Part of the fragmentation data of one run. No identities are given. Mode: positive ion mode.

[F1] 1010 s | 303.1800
msms = [(246.981,100),(285.319,78),(190.800,39),(219.230,34),(201.252,12),(233.165,12),(220.219,12),(135.057,12),(275.205,8),(247.918,7),(149.077,7),(163.159,7),(203.220,6),(139.123,5),(187.216,3),(259.313,3),(245.271,3),(109.087,3),(191.944,3),(127.109,2),(135.902,2),(286.343,2)]

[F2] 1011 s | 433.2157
msms = [(193.101,100),(105.034,24),(115.054,23)]

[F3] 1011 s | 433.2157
msms = [(415.321,100),(105.097,47),(309.343,43),(313.232,10),(193.210,8),(416.405,2),(311.306,2),(377.397,2)]

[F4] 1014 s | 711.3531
msms = [(653.532,100),(693.653,80),(703.075,68),(694.689,42),(692.600,30),(679.613,25),(599.737,19),(651.657,16),(581.674,13),(649.925,12),(655.560,12),(666.634,11),(623.620,11),(582.655,10),(654.651,10),(652.720,10),(598.657,10),(681.092,10),(650.938,9),(675.246,9),(572.758,9),(637.727,9),(659.178,9),(678.707,9),(688.845,8),(591.644,8),(478.218,8),(571.497,8)]

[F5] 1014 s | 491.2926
msms = [(473.432,100),(417.357,25),(435.369,21),(474.210,6),(455.479,5),(363.381,4),(419.372,4)]

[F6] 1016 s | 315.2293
msms = [(195.178,100),(297.328,17),(195.811,14),(245.296,2),(298.273,2)]

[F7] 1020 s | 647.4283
msms = [(563.554,100),(545.533,86),(629.642,45),(591.557,29),(535.566,15),(534.562,10),(489.444,10),(638.727,6),(462.473,6),(508.534,5),(507.541,5),(611.582,5),(467.480,5),(600.818,5),(628.923,4),(283.046,4),(630.747,3),(546.570,3),(573.627,3),(617.794,2),(587.648,2),(589.589,2)]

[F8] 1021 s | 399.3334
msms = [(299.338,100),(199.198,13),(342.332,11),(255.305,11),(340.657,10),(355.437,3),(300.964,2),(225.255,2),(295.357,2),(367.411,2)]

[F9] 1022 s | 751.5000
msms = [(649.664,100),(733.732,49),(648.717,32),(647.671,8),(734.767,5),(732.777,5),(650.507,4)]

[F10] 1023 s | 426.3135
msms = [(408.431,100),(409.410,83),(381.391,32),(339.339,28),(363.364,28),(366.430,15),(394.443,12),(391.466,11),(210.235,10),(380.403,9),(370.315,8),(260.294,7),(345.427,7),(417.900,7),(379.407,6),(369.306,6),(325.376,6),(365.422,6),(390.429,6),(367.433,5),(335.395,5),(338.364,5),(341.410,4),(362.407,4),(337.273,4),(342.349,4),(294.345,4),(304.333,4)]

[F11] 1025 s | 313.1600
msms = [(295.290,100),(257.234,89),(217.194,50),(149.131,42),(193.178,29),(235.222,16),(91.084,13),(270.312,9),(191.176,6),(296.291,5),(207.139,5),(105.098,5),(208.093,3)]

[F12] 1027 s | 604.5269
msms = [(604.528,100),(492.402,40),(140.143,39),(465.390,11),(380.276,9),(353.266,6),(277.216,3),(141.147,2),(491.414,1),(241.141,1),(233.190,1)]

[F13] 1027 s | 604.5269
msms = [(492.555,100),(465.544,20),(380.374,13),(587.556,10),(491.678,7),(493.189,6),(353.386,5),(140.156,3),(511.617,3),(586.610,2)]

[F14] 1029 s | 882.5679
msms = [(581.570,100),(782.703,56),(499.493,34),(750.778,31),(467.520,25),(668.688,18),(298.337,15),(385.453,12),(585.591,8),(216.234,7),(582.271,7),(742.755,6),(865.836,4),(367.395,3),(302.375,3),(864.901,3),(783.312,2),(610.636,2)]

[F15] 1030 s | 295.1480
msms = [(217.213,100),(277.347,39),(91.067,14),(259.299,7),(249.266,5),(278.260,5),(263.161,4),(239.221,3),(223.950,3),(211.200,3),(221.213,3),(267.298,3),(149.195,2),(123.160,2)]

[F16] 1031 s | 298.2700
msms = [(281.333,100),(280.323,71),(263.313,29),(245.283,8),(219.276,5),(185.196,4),(238.277,4),(179.192,3),(139.174,3),(151.198,2)]

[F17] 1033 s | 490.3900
msms = [(378.381,100),(472.500,26),(335.382,23),(377.399,15),(473.499,13),(361.423,8),(136.067,7),(445.429,7),(223.164,5),(427.421,4),(430.444,4),(471.708,4),(249.237,4),(379.379,3),(411.457,3),(218.150,3),(336.382,2)]

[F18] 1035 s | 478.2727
msms = [(433.368,100),(337.409,30),(460.484,10),(227.174,9),(459.533,4),(415.451,4),(461.370,2),(419.514,2)]

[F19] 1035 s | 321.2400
msms = [(303.307,100),(237.269,14),(265.227,11),(193.247,11),(302.310,10),(219.207,10),(261.233,9),(205.204,8),(209.228,8),(123.089,7),(109.091,7),(279.252,7),(277.243,7),(181.203,6),(195.191,6),(223.156,5),(137.136,5),(304.171,5),(251.312,5),(289.338,4),(165.183,4),(135.126,3),(149.136,3),(217.246,3),(243.937,3),(139.111,3),(243.245,3),(113.136,3)]

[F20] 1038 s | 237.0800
msms = [(195.036,100),(116.968,52),(237.083,11),(134.979,8),(219.138,5),(105.034,3),(152.989,2),(149.060,2)]

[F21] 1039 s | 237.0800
msms = [(195.145,100),(219.227,48),(179.171,7),(220.130,6),(177.197,5),(149.170,4),(180.204,4),(115.151,4),(123.062,3),(135.069,2),(209.246,2)]

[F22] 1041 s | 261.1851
msms = [(177.154,100),(149.135,15),(175.125,5),(189.227,5)]

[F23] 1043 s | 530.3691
msms = [(373.358,100),(485.519,89),(512.565,33),(404.465,33),(336.357,19),(403.319,17),(292.337,15),(467.505,14),(513.485,13),(335.316,12),(209.162,12),(235.182,11),(511.681,9),(291.279,9),(486.524,9),(470.446,8),(375.427,8),(484.702,7),(389.476,7),(359.405,7),(277.324,7),(498.499,7),(522.155,7),(472.561,6),(494.444,6),(372.706,6),(321.273,5),(471.530,5)]

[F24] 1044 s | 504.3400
msms = [(374.368,100),(375.371,44),(373.360,43),(486.515,37),(487.492,17),(209.263,7),(235.145,6),(322.396,5),(236.197,4),(485.565,3),(103.070,3),(278.350,3),(445.475,3),(165.189,2),(237.237,2)]

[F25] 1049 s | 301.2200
msms = [(283.342,100),(245.287,59),(264.024,27),(217.232,25),(243.301,20),(149.129,19),(231.267,18),(179.207,14),(135.116,12),(189.166,12),(227.285,10),(125.163,9),(241.272,9),(203.211,8),(175.111,8),(292.061,8),(264.749,7),(199.228,7),(137.158,7),(244.147,4),(292.933,4),(180.994,4),(189.797,3),(256.187,3),(152.198,3)]

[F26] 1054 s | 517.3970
msms = [(431.489,100),(487.556,47),(461.497,25),(432.220,8),(499.548,8),(362.424,7),(390.481,5),(363.432,4),(444.545,3),(488.174,3),(500.507,2)]

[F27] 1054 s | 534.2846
msms = [(105.070,100),(249.112,25),(195.003,17),(119.049,15),(121.065,5),(339.289,4),(111.044,3),(340.293,3),(129.055,3),(431.374,2)]

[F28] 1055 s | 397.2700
msms = [(341.386,100),(275.344,99),(271.322,80),(231.286,52),(149.133,45),(361.437,44),(380.443,20),(163.203,12),(191.100,11),(267.110,10),(272.129,7),(232.042,7),(305.348,7),(177.229,6)]

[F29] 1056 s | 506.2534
msms = [(419.416,100),(489.453,75),(488.546,70),(394.425,18),(461.442,17),(443.434,16),(487.595,15),(227.268,15),(376.416,15),(393.481,15),(388.402,11),(375.346,10),(474.540,9),(447.543,9),(446.421,9),(406.120,8),(405.182,8),(448.533,8),(377.392,8),(155.168,7),(497.862,6),(478.557,5),(421.358,5),(471.491,5),(420.234,4),(195.171,4),(385.183,4),(450.481,3)]

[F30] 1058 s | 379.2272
msms = [(257.218,100),(361.403,55),(323.240,9),(257.939,7),(362.346,6),(343.391,5),(321.326,5),(333.370,5),(319.374,4),(149.121,3),(123.097,3),(347.422,3),(191.200,3),(251.287,3),(265.295,2),(305.296,2),(281.297,2)]

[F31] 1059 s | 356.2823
msms = [(268.326,100),(268.966,14),(339.417,13),(341.419,6),(313.383,5),(300.306,3)]

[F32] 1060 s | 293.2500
msms = [(275.279,100),(221.252,19),(257.321,13),(236.228,12),(251.308,11),(123.132,10),(191.195,10),(265.319,9),(209.198,8),(247.254,8),(276.234,7),(179.164,6),(181.215,5),(139.097,5),(177.192,5),(163.160,4),(205.253,4),(171.136,4),(166.196,4),(173.200,4),(164.152,4),(119.129,4),(127.021,3),(261.316,3),(159.209,2),(140.016,2),(141.173,2)]

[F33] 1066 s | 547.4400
msms = [(547.444,100),(461.383,58),(349.258,20),(435.319,15),(393.321,4),(133.086,3),(379.256,2),(474.392,2),(444.381,2),(491.382,1),(434.373,1),(517.443,1)]

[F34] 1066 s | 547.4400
msms = [(435.520,100),(349.416,61),(530.559,45),(529.628,24),(462.362,19),(517.628,11),(474.569,7),(282.318,7),(491.573,5),(379.428,4),(531.165,3),(489.572,2),(441.515,2)]

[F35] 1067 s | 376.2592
msms = [(358.390,100),(293.363,34),(359.344,26),(298.303,19),(302.327,17),(331.375,12),(330.331,11),(320.388,10),(292.287,9),(318.393,9),(258.265,7),(297.335,6),(332.398,5),(250.293,4),(257.288,4),(209.233,4),(333.309,3),(339.356,3),(235.286,3),(249.283,3),(300.359,3),(274.330,3),(345.349,3),(253.253,3),(190.214,2),(346.355,2),(247.305,2),(334.398,2)]

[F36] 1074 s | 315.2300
msms = [(117.118,100),(195.230,92),(297.294,64),(193.159,22),(219.228,21),(237.239,13),(193.836,6),(181.152,4),(298.173,4),(296.292,3),(259.280,3),(209.202,3),(121.142,3),(205.221,2)]

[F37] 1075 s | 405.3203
msms = [(303.379,100),(388.443,53),(349.401,45),(279.284,26),(389.415,24),(373.421,17),(302.350,16),(334.399,15),(348.383,14),(361.448,14),(332.408,13),(317.370,12),(330.391,11),(149.044,11),(163.177,10),(123.131,10),(261.238,10),(341.280,9),(219.218,9)]

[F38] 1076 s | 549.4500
msms = [(436.463,100),(437.420,38),(393.440,21),(394.437,19),(281.266,13),(462.533,12),(463.517,7),(282.280,5),(395.434,4),(531.567,3),(540.471,3),(438.070,3),(350.395,3)]

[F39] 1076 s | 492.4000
msms = [(380.274,100),(379.269,74),(492.399,33),(225.146,15),(276.205,8),(363.273,7),(289.213,6),(364.278,5),(277.209,4),(209.151,4),(226.149,3),(306.204,3),(140.107,3),(290.216,2),(140.143,2),(337.271,2)]

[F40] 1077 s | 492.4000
msms = [(379.463,100),(380.431,78),(381.088,9),(474.579,6),(447.469,4),(364.432,4),(475.521,3)]

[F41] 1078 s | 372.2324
msms = [(354.431,100),(355.350,28),(356.169,19),(327.290,16),(336.412,12),(337.361,11),(316.340,10),(117.127,5),(309.379,5),(228.168,5),(315.329,3),(330.231,3),(326.388,3),(328.343,3),(218.198,2)]

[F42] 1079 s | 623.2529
msms = [(567.191,100),(623.253,43),(393.086,29),(525.180,16),(449.149,15),(255.078,14),(175.112,14),(369.182,11),(313.120,9),(581.242,8),(511.127,5),(435.096,5),(337.024,3)]

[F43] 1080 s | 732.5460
msms = [(133.086,100),(184.073,55),(177.112,25),(117.091,15),(131.070,6),(97.101,5),(257.247,4),(221.137,4),(175.096,4),(111.117,4),(99.117,3),(169.195,3),(135.101,3),(113.133,2)]

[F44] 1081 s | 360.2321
msms = [(342.418,100),(315.264,84),(247.288,31),(304.367,21),(325.317,18),(281.339,14),(316.377,11),(331.399,8),(233.787,7),(282.351,7),(329.832,7),(246.309,6),(299.374,6),(248.025,6),(313.289,5),(283.298,4),(109.134,4),(191.232,4),(297.370,4),(262.797,4)]

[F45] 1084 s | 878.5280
msms = [(843.759,100),(271.249,91),(385.145,36),(843.094,24),(861.899,24),(499.331,22),(860.884,13),(801.732,12),(229.227,11),(842.296,11),(403.483,10),(272.095,8),(517.521,8),(815.735,7),(765.996,7),(571.679,7),(687.706,7),(766.878,6),(613.572,6),(383.795,6),(817.779,5),(343.393,5),(573.563,5),(727.791,5),(859.937,4),(497.954,4),(685.890,4),(612.795,4)]

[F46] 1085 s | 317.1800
msms = [(117.095,100),(118.076,87),(119.080,21),(299.256,21),(194.212,18),(195.141,13),(298.344,8),(196.252,6),(193.134,6),(121.068,3),(135.127,3),(261.272,3),(233.166,3),(122.137,3),(197.175,2),(289.354,2)]

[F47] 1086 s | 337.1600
msms = [(319.358,100),(281.219,18),(301.333,10),(291.309,9),(215.207,9),(279.301,8),(320.335,7),(191.191,6),(123.142,5),(235.269,5),(295.368,4),(253.258,4),(205.243,4),(209.235,4),(109.140,4),(137.146,4),(305.361,4),(135.132,3),(165.166,3),(181.222,3),(239.212,3),(225.158,3),(293.283,2),(307.367,2),(177.224,2),(197.247,2),(211.226,2),(223.170,2)]

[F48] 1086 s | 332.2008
msms = [(315.341,100),(276.295,63),(210.246,32),(287.325,29),(259.322,17),(211.214,14),(310.046,13),(261.278,10),(247.177,10),(183.848,7),(168.180,7),(177.213,7),(180.225,7),(318.980,6),(305.348,6)]

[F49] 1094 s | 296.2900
msms = [(212.236,100),(226.285,96),(278.339,83),(170.208,66),(97.100,54),(156.180,46),(125.117,32),(279.328,29),(142.159,24),(239.178,17),(265.103,16),(128.097,15),(236.266,12),(114.123,11),(238.294,7),(261.310,7),(124.134,6),(217.254,5),(222.003,5),(186.896,5),(237.272,5),(218.221,5),(126.113,4),(253.282,4),(72.075,3),(185.206,3),(227.009,3)]

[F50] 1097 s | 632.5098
msms = [(520.603,100),(478.586,30),(546.676,16),(545.662,12),(559.656,6),(365.426,5),(433.501,5),(560.708,4),(614.661,3),(617.745,3),(558.572,3),(615.639,3),(366.443,2),(479.454,2)]

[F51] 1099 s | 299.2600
msms = [(281.315,100),(282.284,52),(263.298,42),(264.289,30),(243.244,14),(215.208,12),(257.257,9),(241.267,9),(194.244,8),(139.179,6),(217.185,6),(199.192,6),(169.194,6),(149.128,4),(183.226,4),(196.982,4),(151.093,4),(125.107,3),(161.192,3),(201.123,3),(165.081,3),(227.280,3),(172.139,2),(152.097,2),(189.164,2),(155.066,2),(175.189,2)]

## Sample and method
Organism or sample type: Homo sapiens
Mass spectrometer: LTQ Orbitrap Velos
Preparation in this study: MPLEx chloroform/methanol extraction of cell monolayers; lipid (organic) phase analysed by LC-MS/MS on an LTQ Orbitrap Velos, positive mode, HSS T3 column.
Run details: time: 48 h; method: lipidomics LC-MS/MS positive mode, HSS T3 column, LTQ Orbitrap Velos; material: primary human airway epithelial cells; treatment: mock infection
Study: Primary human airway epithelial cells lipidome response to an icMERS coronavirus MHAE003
